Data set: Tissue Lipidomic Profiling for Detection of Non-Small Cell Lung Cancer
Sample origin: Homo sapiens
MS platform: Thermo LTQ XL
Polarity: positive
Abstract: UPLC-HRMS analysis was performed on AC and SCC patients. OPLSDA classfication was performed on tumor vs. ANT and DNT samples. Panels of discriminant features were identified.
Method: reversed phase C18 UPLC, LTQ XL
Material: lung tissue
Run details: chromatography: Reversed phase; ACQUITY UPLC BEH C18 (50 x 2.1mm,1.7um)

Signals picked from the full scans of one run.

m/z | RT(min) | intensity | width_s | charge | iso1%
566.4488 | 4.51 | 2.6e3 | 9 | - | -
225.1490 | 4.51 | 2.2e3 | 19 | - | -
443.4236 | 4.51 | 2.1e3 | 31 | - | -
430.7812 | 4.51 | 2.0e3 | 26 | - | -
165.1113 | 4.51 | 1.6e3 | 21 | - | -
88.5806 | 4.51 | 1.2e3 | 33 | - | -
413.2686 | 4.55 | 8.7e3 | 47 | - | -
174.1279 | 4.55 | 7.3e3 | 19 | - | -
429.4010 | 4.55 | 5.7e3 | 68 | 1 | 36
244.1921 | 4.55 | 5.6e3 | 45 | - | -
250.1765 | 4.55 | 3.1e3 | 66 | - | -
142.0260 | 4.55 | 2.7e3 | 19 | - | -
177.0059 | 4.55 | 2.4e3 | 69 | - | -
473.3193 | 4.55 | 2.2e3 | 21 | - | -
434.3213 | 4.55 | 1.9e3 | 26 | - | -
166.1079 | 4.55 | 1.5e3 | 21 | - | -
258.2052 | 4.55 | 1.4e3 | 14 | - | -
197.4241 | 4.59 | 9.8e3 | 19 | - | -
199.3058 | 4.59 | 6.9e3 | 21 | - | -
408.2663 | 4.59 | 5.7e3 | 33 | - | -
280.1644 | 4.59 | 4.3e3 | 78 | - | -
422.3054 | 4.59 | 3.4e3 | 28 | - | -
210.1325 | 4.59 | 3.3e3 | 64 | - | -
199.3120 | 4.59 | 2.9e3 | 14 | - | -
196.1251 | 4.59 | 2.9e3 | 33 | - | -
474.3090 | 4.59 | 2.8e3 | 28 | - | -
443.3918 | 4.59 | 2.8e3 | 14 | - | -
60.4523 | 4.59 | 2.2e3 | 109 | - | -
350.8904 | 4.59 | 2.0e3 | 52 | - | -
219.1093 | 4.59 | 1.8e3 | 28 | - | -
156.1370 | 4.59 | 1.6e3 | 14 | - | -
451.8048 | 4.59 | 1.4e3 | 17 | - | -
116.1425 | 4.63 | 3.4e4 | 97 | - | -
670.4637 | 4.63 | 2.6e4 | 12 | - | -
199.3092 | 4.63 | 4.6e3 | 14 | - | -
510.3339 | 4.63 | 3.1e3 | 43 | - | -
384.3576 | 4.63 | 2.8e3 | 9 | - | -
452.2993 | 4.63 | 2.6e3 | 21 | - | -
540.3454 | 4.63 | 2.6e3 | 21 | - | -
302.1428 | 4.63 | 2.5e3 | 19 | - | -
